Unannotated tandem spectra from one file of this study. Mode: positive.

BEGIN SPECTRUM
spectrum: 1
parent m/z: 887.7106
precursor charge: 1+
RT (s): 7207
ProductMz,I(rel)
887.7079,1000
870.7193,60
627.5247,64
613.4818,55
343.2593,39
261.0099,47
226.9453,38
86.0947,155
81.0686,37
46.0654,356
END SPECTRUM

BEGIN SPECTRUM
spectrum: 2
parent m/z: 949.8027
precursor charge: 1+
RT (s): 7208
ProductMz,I(rel)
823.4983,69
804.6863,83
669.4859,52
647.4989,64
643.4645,47
604.5297,51
574.4816,46
531.8568,64
72.0886,126
46.0658,1000
END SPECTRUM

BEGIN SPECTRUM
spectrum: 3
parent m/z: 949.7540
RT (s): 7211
ProductMz,I(rel)
696.4924,43
87.0398,52
74.0982,61
46.0661,1000
END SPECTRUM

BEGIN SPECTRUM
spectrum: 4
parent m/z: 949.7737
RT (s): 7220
ProductMz,I(rel)
71.0606,71
46.0660,1000
END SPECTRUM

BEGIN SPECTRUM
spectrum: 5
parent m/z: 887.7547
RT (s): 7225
ProductMz,I(rel)
855.3289,41
628.5252,59
529.1208,40
489.1353,66
121.1014,40
109.0997,60
86.0979,203
48.0659,46
47.0687,111
46.0658,1000
END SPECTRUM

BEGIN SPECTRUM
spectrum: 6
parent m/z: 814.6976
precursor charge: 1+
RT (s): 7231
ProductMz,I(rel)
814.6938,1000
682.3973,37
610.8131,41
544.4314,26
454.3152,24
392.8683,30
226.9447,51
185.0755,69
184.0724,341
109.1000,69
END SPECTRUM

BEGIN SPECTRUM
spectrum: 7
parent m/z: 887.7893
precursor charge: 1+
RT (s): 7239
ProductMz,I(rel)
870.7162,77
741.7632,64
627.5292,96
625.6337,79
578.5198,99
557.2140,82
335.1646,64
283.0117,64
86.0943,57
46.0656,1000
END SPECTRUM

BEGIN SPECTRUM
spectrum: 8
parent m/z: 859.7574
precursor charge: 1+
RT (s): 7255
ProductMz,I(rel)
859.7604,1000
842.7374,627
602.5110,292
600.5062,383
599.5026,392
585.4937,359
564.5015,455
563.5068,554
562.4897,894
561.4854,783
END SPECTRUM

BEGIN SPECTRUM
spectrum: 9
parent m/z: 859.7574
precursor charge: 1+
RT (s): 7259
ProductMz,I(rel)
859.7535,1000
842.7277,474
600.5075,390
586.4883,355
576.5127,361
564.5127,542
562.4922,874
561.4918,616
560.4757,770
121.0987,417
END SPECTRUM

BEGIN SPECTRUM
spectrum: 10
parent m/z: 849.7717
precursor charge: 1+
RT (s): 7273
ProductMz,I(rel)
849.7606,87
781.5463,98
577.5030,109
576.5035,119
550.4756,79
464.1293,85
232.8293,94
226.9502,94
186.2184,98
46.0657,1000
END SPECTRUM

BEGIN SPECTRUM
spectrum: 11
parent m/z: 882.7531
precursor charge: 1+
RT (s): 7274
ProductMz,I(rel)
882.7468,1000
678.7648,211
619.5003,185
566.8814,388
538.4919,487
537.4930,564
474.9224,427
260.2035,385
226.9533,488
184.0737,625
END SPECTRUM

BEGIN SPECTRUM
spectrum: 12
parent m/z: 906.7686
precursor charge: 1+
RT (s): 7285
ProductMz,I(rel)
725.8351,388
618.8196,916
607.5518,522
577.4897,509
439.9112,1000
362.9214,568
355.0745,438
281.1099,689
226.9534,850
158.9607,596
END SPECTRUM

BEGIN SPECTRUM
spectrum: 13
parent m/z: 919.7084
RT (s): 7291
ProductMz,I(rel)
919.7072,1000
852.7092,53
851.7029,183
601.5115,55
599.5061,119
575.4953,63
203.1771,63
163.1451,64
69.0688,57
40.9621,52
END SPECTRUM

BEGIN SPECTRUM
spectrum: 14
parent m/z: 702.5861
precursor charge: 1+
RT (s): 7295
ProductMz,I(rel)
702.5820,1000
508.8825,63
437.1855,94
430.9123,236
369.3493,250
362.9261,219
334.2440,57
243.2077,68
226.9479,334
184.0718,185
END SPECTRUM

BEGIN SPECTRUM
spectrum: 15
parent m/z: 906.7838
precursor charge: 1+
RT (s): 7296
ProductMz,I(rel)
838.8864,583
838.5355,309
702.8597,371
702.8008,596
676.0429,280
597.4878,339
498.8661,320
271.2002,412
90.9761,1000
74.0934,313
END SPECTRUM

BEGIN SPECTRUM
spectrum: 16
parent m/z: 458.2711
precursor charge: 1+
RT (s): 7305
ProductMz,I(rel)
426.8225,308
421.2369,740
393.9164,184
328.2270,916
327.2337,416
291.1211,206
254.9563,216
252.8758,431
121.0469,314
46.0641,1000
END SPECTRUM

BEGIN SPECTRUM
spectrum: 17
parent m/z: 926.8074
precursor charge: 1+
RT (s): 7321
ProductMz,I(rel)
98.0958,54
46.0660,1000
END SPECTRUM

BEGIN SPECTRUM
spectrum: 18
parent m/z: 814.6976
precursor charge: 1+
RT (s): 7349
ProductMz,I(rel)
814.6935,1000
797.6760,45
750.1281,57
586.4884,61
558.4584,54
521.4341,96
407.8618,51
401.0009,46
184.0739,57
87.0996,57
END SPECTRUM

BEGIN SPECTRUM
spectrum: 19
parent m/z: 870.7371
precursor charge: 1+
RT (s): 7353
ProductMz,I(rel)
870.7462,755
853.7215,310
603.5336,269
599.4999,311
597.4837,245
575.4990,211
549.4819,1000
269.2254,243
163.1452,267
40.9620,523
END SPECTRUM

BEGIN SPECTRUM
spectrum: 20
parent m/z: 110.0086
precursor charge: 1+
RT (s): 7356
ProductMz,I(rel)
93.0428,117
68.9825,1000
64.9974,218
53.0381,219
END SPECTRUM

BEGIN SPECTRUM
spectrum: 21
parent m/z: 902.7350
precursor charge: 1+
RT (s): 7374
ProductMz,I(rel)
902.7284,1000
74.0967,417
END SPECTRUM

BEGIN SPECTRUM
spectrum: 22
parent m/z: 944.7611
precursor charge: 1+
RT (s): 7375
ProductMz,I(rel)
876.7523,627
808.5728,954
615.4803,529
599.5063,864
515.9498,543
472.8980,768
371.3498,644
117.1089,793
116.1073,1000
89.1150,740
END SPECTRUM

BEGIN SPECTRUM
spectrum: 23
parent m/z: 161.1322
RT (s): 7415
ProductMz,I(rel)
161.1332,60
100.9561,647
100.1114,195
97.9380,74
96.9378,140
72.0820,80
59.9305,1000
52.9414,280
44.0506,237
41.0375,64
END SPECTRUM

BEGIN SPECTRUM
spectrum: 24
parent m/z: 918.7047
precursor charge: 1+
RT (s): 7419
ProductMz,I(rel)
918.7037,1000
851.7080,187
851.5697,40
850.5528,80
818.6050,55
737.0204,49
619.5364,80
313.2725,39
158.9605,46
87.0656,52
END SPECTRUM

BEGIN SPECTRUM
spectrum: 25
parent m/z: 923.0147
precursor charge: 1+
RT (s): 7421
ProductMz,I(rel)
923.0109,1000
854.7312,47
601.5026,79
600.4978,62
577.5067,116
576.5026,166
575.4939,71
214.1220,53
201.1646,42
145.1023,45
END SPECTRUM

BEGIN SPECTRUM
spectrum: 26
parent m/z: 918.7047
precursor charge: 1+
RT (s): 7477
ProductMz,I(rel)
918.7036,1000
915.1386,40
910.4128,30
873.7429,40
851.7095,139
805.2361,25
782.8009,25
656.8654,43
100.1130,105
40.9611,58
END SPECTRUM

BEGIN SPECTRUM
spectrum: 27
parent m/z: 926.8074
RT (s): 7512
ProductMz,I(rel)
926.7966,117
774.6447,98
647.4957,77
629.4600,48
621.4852,61
226.9487,47
47.0692,248
46.0659,1000
END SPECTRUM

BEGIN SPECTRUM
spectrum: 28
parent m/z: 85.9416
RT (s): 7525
ProductMz,I(rel)
68.9359,429
57.9350,917
56.9427,381
56.0482,58
44.0129,461
41.0394,1000
END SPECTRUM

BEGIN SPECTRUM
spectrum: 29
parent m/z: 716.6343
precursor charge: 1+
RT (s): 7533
ProductMz,I(rel)
681.6096,43
371.0126,42
368.8521,98
336.9215,53
246.9408,76
147.1146,51
46.0654,1000
END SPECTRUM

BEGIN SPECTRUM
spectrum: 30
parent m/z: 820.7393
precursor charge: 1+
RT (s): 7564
ProductMz,I(rel)
729.7659,53
711.6924,163
684.9089,254
683.7793,274
616.8546,240
577.5265,362
523.4605,389
480.8785,93
184.0715,487
100.1110,1000
END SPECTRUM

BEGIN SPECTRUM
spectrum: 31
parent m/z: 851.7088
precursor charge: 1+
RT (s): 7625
ProductMz,I(rel)
851.7075,1000
788.6600,37
787.3596,42
783.5509,55
716.2698,42
648.7470,30
379.9063,45
362.9257,42
287.1952,62
226.9477,89
END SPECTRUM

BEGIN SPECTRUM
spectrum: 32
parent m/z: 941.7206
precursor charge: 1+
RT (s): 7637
ProductMz,I(rel)
849.2318,86
806.5458,79
805.5261,66
734.2428,62
700.4553,186
369.8279,84
88.1136,74
87.0989,147
86.0967,1000
74.0953,207
END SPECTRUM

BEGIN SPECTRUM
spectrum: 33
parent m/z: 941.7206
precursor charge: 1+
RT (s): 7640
ProductMz,I(rel)
657.4969,66
614.4977,55
602.8730,70
602.7026,135
495.1453,90
86.0962,1000
74.0943,40
END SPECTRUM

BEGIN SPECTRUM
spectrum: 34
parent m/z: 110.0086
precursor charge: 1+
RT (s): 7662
ProductMz,I(rel)
95.0354,121
81.0711,240
78.0357,53
77.0367,62
69.0059,48
68.9831,1000
END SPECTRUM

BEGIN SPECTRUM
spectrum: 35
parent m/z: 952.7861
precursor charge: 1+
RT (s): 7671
ProductMz,I(rel)
832.5248,56
800.6446,53
670.4703,104
293.1747,153
226.9478,104
83.0508,212
74.0936,152
55.9660,167
47.0724,153
46.0656,1000
END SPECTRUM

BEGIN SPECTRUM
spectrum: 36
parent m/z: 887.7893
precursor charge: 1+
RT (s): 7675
ProductMz,I(rel)
887.7839,1000
819.5892,236
628.5469,350
586.4957,219
579.5123,124
547.8516,142
480.8257,179
341.3149,159
101.0585,269
46.0658,928
END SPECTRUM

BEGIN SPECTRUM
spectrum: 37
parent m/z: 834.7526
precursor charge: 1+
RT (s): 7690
ProductMz,I(rel)
834.7412,515
659.2801,351
577.5128,826
563.5023,395
562.9382,294
561.4750,825
474.9197,524
226.9497,699
209.0028,277
184.0716,1000
END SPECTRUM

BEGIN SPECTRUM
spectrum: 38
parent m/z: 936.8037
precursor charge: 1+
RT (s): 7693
ProductMz,I(rel)
936.7970,1000
927.7462,67
919.8592,233
918.8598,271
650.5125,136
472.8929,120
296.9896,67
264.2642,79
202.0831,111
130.1542,66
END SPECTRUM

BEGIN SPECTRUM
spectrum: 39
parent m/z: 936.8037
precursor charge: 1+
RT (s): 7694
ProductMz,I(rel)
936.7999,1000
919.8566,220
919.3676,115
918.8656,297
903.7024,184
640.3981,111
626.5130,109
377.2313,219
269.2224,231
124.9147,253
END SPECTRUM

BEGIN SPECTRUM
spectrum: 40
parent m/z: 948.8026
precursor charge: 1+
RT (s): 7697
ProductMz,I(rel)
880.7075,379
697.7728,692
604.5317,562
603.5260,836
540.8859,1000
472.8919,478
341.2307,519
211.1395,361
159.0237,789
44.0499,893
END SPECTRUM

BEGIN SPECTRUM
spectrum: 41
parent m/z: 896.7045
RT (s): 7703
ProductMz,I(rel)
896.7042,85
879.7545,103
829.7177,65
828.7096,1000
827.7085,72
623.5005,104
552.4930,78
295.2062,75
226.9492,160
90.0919,87
END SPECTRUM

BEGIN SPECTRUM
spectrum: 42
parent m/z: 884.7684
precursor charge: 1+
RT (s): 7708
ProductMz,I(rel)
884.7597,637
799.6230,359
748.7396,311
612.4985,1000
563.5013,903
561.4768,330
505.3255,952
299.2346,438
205.1931,374
178.1595,372
END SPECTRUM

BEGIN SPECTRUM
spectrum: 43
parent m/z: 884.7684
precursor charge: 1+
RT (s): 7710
ProductMz,I(rel)
884.7622,1000
851.5044,541
788.6375,544
612.8887,453
551.5073,545
513.3714,402
313.2928,426
201.1555,920
117.0675,484
85.0999,950
END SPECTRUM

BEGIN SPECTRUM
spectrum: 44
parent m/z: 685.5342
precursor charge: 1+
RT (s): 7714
ProductMz,I(rel)
547.6663,1000
429.0797,453
369.3474,483
355.0584,429
254.1390,339
200.9505,470
163.1444,729
133.0806,358
128.8252,537
73.0457,571
END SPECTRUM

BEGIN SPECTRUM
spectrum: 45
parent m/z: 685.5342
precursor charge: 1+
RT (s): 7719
ProductMz,I(rel)
618.2397,292
604.5308,385
533.0881,1000
491.0753,385
491.0523,476
431.0869,733
413.8877,660
380.2023,364
218.9134,388
200.9489,328
END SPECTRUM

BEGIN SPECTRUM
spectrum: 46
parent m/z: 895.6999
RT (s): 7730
ProductMz,I(rel)
895.7036,214
879.7420,46
828.7070,244
827.7067,1000
623.5045,134
551.5008,74
449.4153,43
239.1804,74
159.1137,52
END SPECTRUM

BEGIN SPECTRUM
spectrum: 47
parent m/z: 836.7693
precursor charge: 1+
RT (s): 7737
ProductMz,I(rel)
836.7687,1000
806.3521,85
803.4445,93
769.0098,128
539.4778,142
533.3730,237
523.4590,170
465.4019,183
184.0697,311
93.0706,110
END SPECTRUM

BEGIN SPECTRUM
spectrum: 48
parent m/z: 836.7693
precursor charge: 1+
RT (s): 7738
ProductMz,I(rel)
836.7681,1000
723.7780,274
576.5044,186
564.8302,109
549.4829,133
496.9367,118
362.9244,144
227.9032,172
184.0704,417
90.9753,130
END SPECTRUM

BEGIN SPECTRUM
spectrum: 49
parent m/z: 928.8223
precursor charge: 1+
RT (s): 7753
ProductMz,I(rel)
74.0960,47
47.0694,73
46.0655,1000
END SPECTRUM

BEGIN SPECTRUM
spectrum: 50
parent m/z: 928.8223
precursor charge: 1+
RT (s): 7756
ProductMz,I(rel)
74.0965,44
46.0660,1000
END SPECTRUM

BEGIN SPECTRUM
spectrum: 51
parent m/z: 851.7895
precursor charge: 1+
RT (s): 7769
ProductMz,I(rel)
756.7990,62
731.9489,44
580.5322,57
442.8748,41
339.2829,58
267.9225,45
47.0683,61
46.0658,1000
END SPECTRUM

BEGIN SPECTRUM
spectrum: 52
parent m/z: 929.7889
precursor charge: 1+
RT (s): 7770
ProductMz,I(rel)
631.5559,75
625.5059,55
599.8296,85
599.4846,62
430.3711,42
74.0976,187
47.0688,273
46.0655,1000
END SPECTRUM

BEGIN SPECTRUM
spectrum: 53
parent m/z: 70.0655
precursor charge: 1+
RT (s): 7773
ProductMz,I(rel)
55.0710,49
55.0414,1000
42.0348,296
END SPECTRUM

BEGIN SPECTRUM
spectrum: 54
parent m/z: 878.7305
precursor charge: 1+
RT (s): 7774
ProductMz,I(rel)
878.7252,1000
849.7553,7
642.7539,11
600.5048,27
597.4730,11
571.4614,13
471.0164,8
184.0739,12
100.1134,7
74.0967,111
END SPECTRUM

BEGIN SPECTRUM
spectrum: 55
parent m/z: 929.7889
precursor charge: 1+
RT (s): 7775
ProductMz,I(rel)
46.0656,1000
END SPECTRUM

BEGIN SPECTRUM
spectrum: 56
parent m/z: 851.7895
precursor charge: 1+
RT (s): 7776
ProductMz,I(rel)
716.0941,48
660.0945,68
644.8821,70
623.4898,70
551.5005,53
425.8594,57
216.9230,73
184.0780,72
47.0677,47
46.0649,1000
END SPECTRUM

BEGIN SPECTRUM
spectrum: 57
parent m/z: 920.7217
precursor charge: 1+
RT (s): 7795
ProductMz,I(rel)
920.7162,1000
885.9202,6
677.9703,11
491.4000,9
318.2026,6
217.1788,19
END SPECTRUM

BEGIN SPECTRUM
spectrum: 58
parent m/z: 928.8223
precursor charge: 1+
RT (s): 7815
ProductMz,I(rel)
46.0655,1000
END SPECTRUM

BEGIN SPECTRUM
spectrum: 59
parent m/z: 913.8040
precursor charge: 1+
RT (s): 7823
ProductMz,I(rel)
913.8062,1000
710.8374,100
633.6183,129
632.6305,84
620.5313,89
565.4995,60
295.2375,191
158.9607,233
117.0688,119
109.0718,169
END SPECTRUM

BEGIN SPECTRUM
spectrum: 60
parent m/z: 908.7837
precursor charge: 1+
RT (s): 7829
ProductMz,I(rel)
860.0517,235
666.8345,375
649.5222,543
566.8951,319
501.9169,212
333.1361,505
311.9184,238
306.0342,437
287.2786,212
200.9500,1000
END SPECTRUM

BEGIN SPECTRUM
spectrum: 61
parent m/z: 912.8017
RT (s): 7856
ProductMz,I(rel)
912.7938,1000
790.9035,96
699.0541,111
640.8339,117
630.6169,91
597.1738,80
590.5222,88
483.3018,156
357.0024,144
288.2360,86
END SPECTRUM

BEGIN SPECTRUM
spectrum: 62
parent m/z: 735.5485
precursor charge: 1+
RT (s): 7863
ProductMz,I(rel)
735.5583,1000
559.3303,43
430.8979,91
367.2232,42
354.6837,57
226.9445,165
74.0965,604
END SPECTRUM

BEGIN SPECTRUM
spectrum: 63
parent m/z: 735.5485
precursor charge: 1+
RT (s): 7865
ProductMz,I(rel)
735.5576,1000
666.8328,32
657.6853,133
635.5184,22
629.6589,86
456.8609,56
336.9223,55
244.9759,79
100.1111,444
64.9766,121
END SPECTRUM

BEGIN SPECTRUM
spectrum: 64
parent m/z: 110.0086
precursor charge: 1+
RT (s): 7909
ProductMz,I(rel)
94.0638,123
92.0500,207
82.0529,82
68.9823,1000
66.0414,388
66.0203,100
65.9650,99
64.9958,62
44.0248,161
END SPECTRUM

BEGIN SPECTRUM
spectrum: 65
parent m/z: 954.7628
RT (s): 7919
ProductMz,I(rel)
954.7609,1000
952.1709,31
922.5723,17
922.5384,18
817.7939,21
682.9680,18
100.1118,415
91.0523,56
74.0972,340
END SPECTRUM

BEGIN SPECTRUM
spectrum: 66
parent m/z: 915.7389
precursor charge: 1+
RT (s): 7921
ProductMz,I(rel)
915.7375,1000
826.5164,50
780.8946,144
780.5488,66
657.6666,67
611.5060,54
575.4764,53
549.4743,60
265.2380,46
86.0962,144
END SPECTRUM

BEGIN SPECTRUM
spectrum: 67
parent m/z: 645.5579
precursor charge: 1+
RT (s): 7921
ProductMz,I(rel)
645.5530,1000
600.3036,45
507.7909,18
501.1938,55
372.9647,24
370.3549,52
369.3523,83
359.1913,25
287.8756,30
277.2115,312
END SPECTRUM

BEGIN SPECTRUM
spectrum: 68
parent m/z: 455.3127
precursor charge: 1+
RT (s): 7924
ProductMz,I(rel)
455.3118,1000
413.7946,62
373.2606,74
320.7958,129
319.7949,122
315.1612,120
291.7871,126
235.9302,183
184.0704,99
57.0709,83
END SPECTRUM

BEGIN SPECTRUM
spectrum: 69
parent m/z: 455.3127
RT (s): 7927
ProductMz,I(rel)
455.3130,1000
353.8167,70
319.7888,85
274.7932,43
251.9017,123
238.9010,53
223.0726,112
188.0355,70
187.0360,58
90.9762,99
END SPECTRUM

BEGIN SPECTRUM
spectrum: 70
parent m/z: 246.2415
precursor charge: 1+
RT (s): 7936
ProductMz,I(rel)
246.2407,1000
186.0951,140
167.8711,171
156.8644,348
139.8663,135
128.8728,244
102.0922,169
86.1034,278
57.0717,149
51.9409,218
END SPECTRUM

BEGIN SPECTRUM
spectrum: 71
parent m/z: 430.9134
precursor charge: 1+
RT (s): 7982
ProductMz,I(rel)
312.2851,78
290.2253,91
226.9495,768
167.0695,273
166.0927,367
165.0889,112
158.9632,912
90.9769,1000
85.1026,146
69.0691,109
END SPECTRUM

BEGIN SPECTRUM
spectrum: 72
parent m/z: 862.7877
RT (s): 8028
ProductMz,I(rel)
862.7927,1000
845.6394,391
794.9794,244
614.3079,192
508.8676,226
444.9184,191
398.8943,524
350.8538,343
226.9510,686
90.9755,305
END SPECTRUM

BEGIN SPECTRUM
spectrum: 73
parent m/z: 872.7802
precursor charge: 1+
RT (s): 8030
ProductMz,I(rel)
805.5506,955
804.5488,748
781.7092,560
736.7179,491
599.5015,702
575.5011,924
551.5039,1000
336.9217,565
319.8925,812
177.1589,739
END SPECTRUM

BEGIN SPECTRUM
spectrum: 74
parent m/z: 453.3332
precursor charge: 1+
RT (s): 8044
ProductMz,I(rel)
453.3299,254
408.7827,392
363.7874,591
318.7919,649
307.1522,144
262.8506,140
236.9041,179
188.0382,179
187.0354,1000
64.9780,191
END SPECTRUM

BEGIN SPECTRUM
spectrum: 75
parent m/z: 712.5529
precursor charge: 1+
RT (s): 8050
ProductMz,I(rel)
712.5627,1000
655.4703,93
517.9153,105
440.8658,134
440.1351,85
362.9228,101
343.1497,132
304.9043,85
226.9502,542
40.9611,368
END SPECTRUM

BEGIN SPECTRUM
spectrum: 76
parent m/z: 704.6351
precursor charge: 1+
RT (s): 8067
ProductMz,I(rel)
686.6804,738
659.9681,817
640.7089,571
568.9103,966
372.8904,827
369.7605,489
369.3427,1000
239.0058,642
185.0790,575
184.0736,812
END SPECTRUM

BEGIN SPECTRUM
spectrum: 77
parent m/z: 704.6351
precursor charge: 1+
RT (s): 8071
ProductMz,I(rel)
683.9088,161
621.9692,538
563.5412,288
486.2583,466
414.8734,784
412.8618,605
369.3428,645
330.9415,109
330.8990,1000
161.1173,427
END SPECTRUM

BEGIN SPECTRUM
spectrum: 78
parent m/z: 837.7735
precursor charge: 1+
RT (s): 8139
ProductMz,I(rel)
837.7692,218
578.5212,367
577.5168,248
564.5062,397
563.5025,236
552.5042,170
549.4855,140
538.4861,1000
537.4840,343
71.0870,104
END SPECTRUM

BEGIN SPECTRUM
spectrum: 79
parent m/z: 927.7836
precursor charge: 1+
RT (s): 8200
ProductMz,I(rel)
910.7687,349
842.6487,253
760.6652,242
630.5463,323
578.5218,396
265.2458,397
243.2072,518
72.0807,679
71.0615,363
70.0637,1000
END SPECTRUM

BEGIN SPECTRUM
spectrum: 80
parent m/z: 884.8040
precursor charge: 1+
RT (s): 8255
ProductMz,I(rel)
748.8297,997
575.4896,186
515.3983,420
432.9130,299
431.9211,135
430.9182,278
304.9984,144
238.1581,1000
226.9579,191
200.9475,182
END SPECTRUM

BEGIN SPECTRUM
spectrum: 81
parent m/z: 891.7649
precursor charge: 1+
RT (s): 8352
ProductMz,I(rel)
831.8581,326
792.7341,223
772.0160,394
688.7341,238
666.3454,232
619.8497,217
485.5739,249
294.9315,242
227.9518,253
46.0666,1000
END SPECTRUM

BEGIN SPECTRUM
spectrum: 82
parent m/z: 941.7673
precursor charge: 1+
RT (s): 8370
ProductMz,I(rel)
941.7565,1000
859.3787,144
808.5658,129
806.5463,36
805.5287,341
740.2689,51
670.7530,50
577.9555,70
466.8674,88
60.0799,182
END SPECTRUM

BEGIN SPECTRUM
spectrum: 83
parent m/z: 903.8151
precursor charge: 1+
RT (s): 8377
ProductMz,I(rel)
552.5115,53
46.0658,1000
END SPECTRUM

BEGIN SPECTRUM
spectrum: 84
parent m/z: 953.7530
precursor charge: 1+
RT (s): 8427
ProductMz,I(rel)
953.7591,1000
937.1106,18
887.1253,17
885.7089,22
766.6420,30
650.5065,43
333.1309,49
226.9519,52
57.0710,49
46.0660,258
END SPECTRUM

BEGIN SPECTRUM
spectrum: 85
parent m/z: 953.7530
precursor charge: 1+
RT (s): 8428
ProductMz,I(rel)
953.7579,1000
930.5508,68
839.9036,25
624.8604,33
415.8867,30
304.9747,28
216.9254,39
117.0677,59
95.0871,34
46.0661,293
END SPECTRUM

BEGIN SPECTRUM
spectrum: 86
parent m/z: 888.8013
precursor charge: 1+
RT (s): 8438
ProductMz,I(rel)
723.3899,770
689.3687,1000
602.5012,354
482.8594,743
481.0643,402
343.3152,789
330.9035,361
227.9543,434
207.1688,638
46.0661,661
END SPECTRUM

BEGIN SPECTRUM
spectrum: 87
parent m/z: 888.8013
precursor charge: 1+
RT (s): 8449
ProductMz,I(rel)
888.8015,568
688.6356,937
632.8694,871
629.5458,509
628.3951,440
627.5269,634
570.8300,598
522.7929,801
255.9483,1000
226.9500,844
END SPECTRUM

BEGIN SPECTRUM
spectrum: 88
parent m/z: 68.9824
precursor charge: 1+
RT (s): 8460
ProductMz,I(rel)
69.0528,644
69.0454,1000
68.9349,66
END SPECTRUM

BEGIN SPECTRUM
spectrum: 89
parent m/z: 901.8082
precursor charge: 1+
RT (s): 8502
ProductMz,I(rel)
901.8029,450
884.7783,102
605.5394,41
604.5363,457
603.5299,309
602.5208,1000
601.5175,446
END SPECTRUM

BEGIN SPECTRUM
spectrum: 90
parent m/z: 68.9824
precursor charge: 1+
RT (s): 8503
ProductMz,I(rel)
42.0347,888
41.0650,64
41.0393,1000
END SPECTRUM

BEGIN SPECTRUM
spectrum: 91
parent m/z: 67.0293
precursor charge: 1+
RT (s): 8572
ProductMz,I(rel)
67.0283,172
41.0390,1000
40.0182,652
END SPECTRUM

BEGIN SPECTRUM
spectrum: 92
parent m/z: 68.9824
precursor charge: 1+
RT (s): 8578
ProductMz,I(rel)
42.0340,1000
END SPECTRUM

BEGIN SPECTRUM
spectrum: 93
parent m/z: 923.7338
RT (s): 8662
ProductMz,I(rel)
923.7366,1000
907.7669,35
855.7225,50
700.9630,30
678.9741,25
577.5139,84
554.8637,32
447.8989,46
285.2148,35
270.9709,42
END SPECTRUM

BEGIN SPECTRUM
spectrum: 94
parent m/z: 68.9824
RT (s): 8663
ProductMz,I(rel)
42.0343,1000
40.3015,50
END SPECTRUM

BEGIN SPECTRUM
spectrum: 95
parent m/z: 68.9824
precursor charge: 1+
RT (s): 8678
ProductMz,I(rel)
42.0598,42
42.0333,1000
41.0381,967
END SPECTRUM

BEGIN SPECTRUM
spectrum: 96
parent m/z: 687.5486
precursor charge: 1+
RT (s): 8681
ProductMz,I(rel)
671.3388,456
619.5150,530
618.8873,769
591.6631,272
558.2487,1000
533.3169,517
395.3599,499
347.9268,903
347.8954,780
95.0858,622
END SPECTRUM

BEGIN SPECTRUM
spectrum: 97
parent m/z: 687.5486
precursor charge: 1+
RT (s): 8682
ProductMz,I(rel)
653.3065,314
589.5521,319
558.8448,331
551.0022,266
499.2407,837
483.1614,588
470.1038,250
414.8673,555
104.1055,1000
73.0279,820
END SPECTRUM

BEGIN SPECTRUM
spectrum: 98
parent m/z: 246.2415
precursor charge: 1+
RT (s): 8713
ProductMz,I(rel)
246.2399,1000
202.2113,258
172.8597,236
172.0021,353
170.0253,283
156.8628,203
155.8761,241
106.0848,327
88.0746,307
55.0537,396
END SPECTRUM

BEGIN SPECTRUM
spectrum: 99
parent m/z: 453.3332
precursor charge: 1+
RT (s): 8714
ProductMz,I(rel)
453.3318,332
421.2138,110
408.7853,532
363.7848,469
361.7905,194
357.1609,153
354.9132,137
318.7910,511
187.0368,1000
83.0876,132
END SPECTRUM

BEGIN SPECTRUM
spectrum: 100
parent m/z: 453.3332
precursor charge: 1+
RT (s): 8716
ProductMz,I(rel)
453.3292,418
408.7837,673
406.7220,168
379.7784,144
363.7869,177
318.7893,751
273.7892,267
187.0361,1000
97.0253,283
90.9773,271
END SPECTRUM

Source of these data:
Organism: Homo sapiens
Instrument: 6545 Q-TOF LC/MS
Dataset: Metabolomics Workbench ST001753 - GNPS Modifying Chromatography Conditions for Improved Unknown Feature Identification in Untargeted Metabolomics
